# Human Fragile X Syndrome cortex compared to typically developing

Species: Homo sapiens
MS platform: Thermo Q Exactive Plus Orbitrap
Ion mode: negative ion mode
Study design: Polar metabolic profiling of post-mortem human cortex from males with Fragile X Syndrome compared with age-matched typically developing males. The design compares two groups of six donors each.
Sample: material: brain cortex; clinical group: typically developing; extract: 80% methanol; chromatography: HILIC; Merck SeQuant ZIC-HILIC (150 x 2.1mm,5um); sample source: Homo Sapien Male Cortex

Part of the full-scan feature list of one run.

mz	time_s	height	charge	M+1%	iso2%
74.989	492	2.8e4	-	-	-
341.150	493	7.4e4	-	-	-
654.341	493	5.2e4	1	24	-
242.151	493	4.0e4	-	-	-
145.053	494	1.6e5	-	-	-
310.126	494	1.6e5	-	-	-
174.076	494	1.3e5	-	-	-
90.043	494	1.3e5	-	-	-
88.043	494	1.0e5	-	-	-
195.040	494	9.3e4	-	-	-
144.001	494	8.4e4	-	-	-
299.088	494	8.2e4	-	-	-
245.089	494	6.6e4	-	-	-
164.115	494	4.7e4	-	-	-
241.092	494	3.7e4	-	-	-
152.031	494	3.4e4	-	-	-
275.071	494	3.0e4	-	-	-
366.109	494	2.0e5	-	-	-
361.007	494	1.5e5	1	13	-
202.083	495	2.7e5	-	-	-
283.030	495	1.2e5	-	-	-
402.165	495	1.0e5	1	17	-
355.136	495	7.3e4	-	-	-
369.085	495	6.5e4	1	11	-
436.165	495	5.6e4	1	13	-
162.957	495	5.6e4	-	-	-
130.067	495	5.3e4	-	-	-
98.006	495	4.9e4	-	-	-
499.108	495	4.7e4	1	11	-
305.064	495	4.7e4	-	-	-
541.058	495	4.4e4	-	-	-
187.108	495	4.3e4	-	-	-
793.173	495	4.0e4	-	-	-
336.106	495	3.4e4	-	-	-
393.034	495	3.3e4	-	-	-
89.050	495	3.3e4	-	-	-
259.057	495	3.0e4	-	-	-
378.105	495	4.1e4	-	-	-
99.044	497	1.6e5	-	-	-
145.042	497	7.6e4	-	-	-
398.135	497	7.5e4	-	-	-
110.999	497	4.1e4	-	-	-
320.082	497	4.1e4	-	-	-
327.141	497	2.9e4	-	-	-
145.055	498	2.8e5	-	-	-
139.983	498	2.0e5	-	-	-
357.152	498	1.7e5	1	18	-
125.017	498	1.6e5	-	-	-
429.170	498	1.3e5	1	33	9
385.116	498	1.3e5	1	20	-
188.046	498	1.3e5	-	-	-
298.029	498	1.2e5	-	-	-
177.040	498	1.1e5	-	-	-
457.168	498	5.7e4	-	-	-
145.002	498	5.6e4	-	-	-
314.088	498	5.0e4	-	-	-
276.131	498	4.4e4	-	-	-
241.012	498	4.0e4	-	-	-
199.097	498	3.5e4	-	-	-
124.039	498	3.4e4	-	-	-
582.222	498	3.1e4	-	-	-
385.147	498	1.6e5	-	-	-
319.078	499	3.0e5	-	-	-
101.071	499	2.3e5	-	-	-
125.035	499	1.9e5	-	-	-
87.044	499	1.7e5	-	-	-
337.089	499	1.5e5	1	20	-
319.027	499	8.5e4	-	-	-
88.042	499	8.3e4	-	-	-
234.008	499	6.2e4	-	-	-
170.996	499	5.2e4	-	-	-
124.000	499	5.1e4	-	-	-
86.023	499	5.1e4	-	-	-
108.019	499	4.9e4	-	-	-
157.050	499	4.6e4	-	-	-
187.972	499	4.1e4	-	-	-
228.081	499	4.0e4	-	-	-
107.024	499	3.7e4	-	-	-
213.143	499	3.7e4	-	-	-
669.341	499	3.6e4	-	-	-
270.157	499	3.3e4	-	-	-
349.095	499	2.8e4	-	-	-
444.170	500	1.2e5	1	27	-
257.078	500	1.1e5	-	-	-
384.119	500	3.1e4	-	-	-
296.025	500	3.0e4	-	-	-
275.089	500	2.8e4	-	-	-
146.058	501	3.2e5	-	-	-
415.127	501	2.7e5	1	16	4
277.059	501	2.3e5	1	9	8
188.063	501	1.3e5	-	-	-
376.006	501	7.4e4	-	-	-
220.071	501	5.6e4	-	-	-
153.091	501	5.3e4	-	-	-
117.055	501	5.0e4	-	-	-
451.165	501	4.1e4	-	-	-
100.039	501	3.8e4	-	-	-
97.039	501	3.7e4	-	-	-
459.153	501	3.2e4	-	-	-
466.165	501	3.0e4	-	-	-
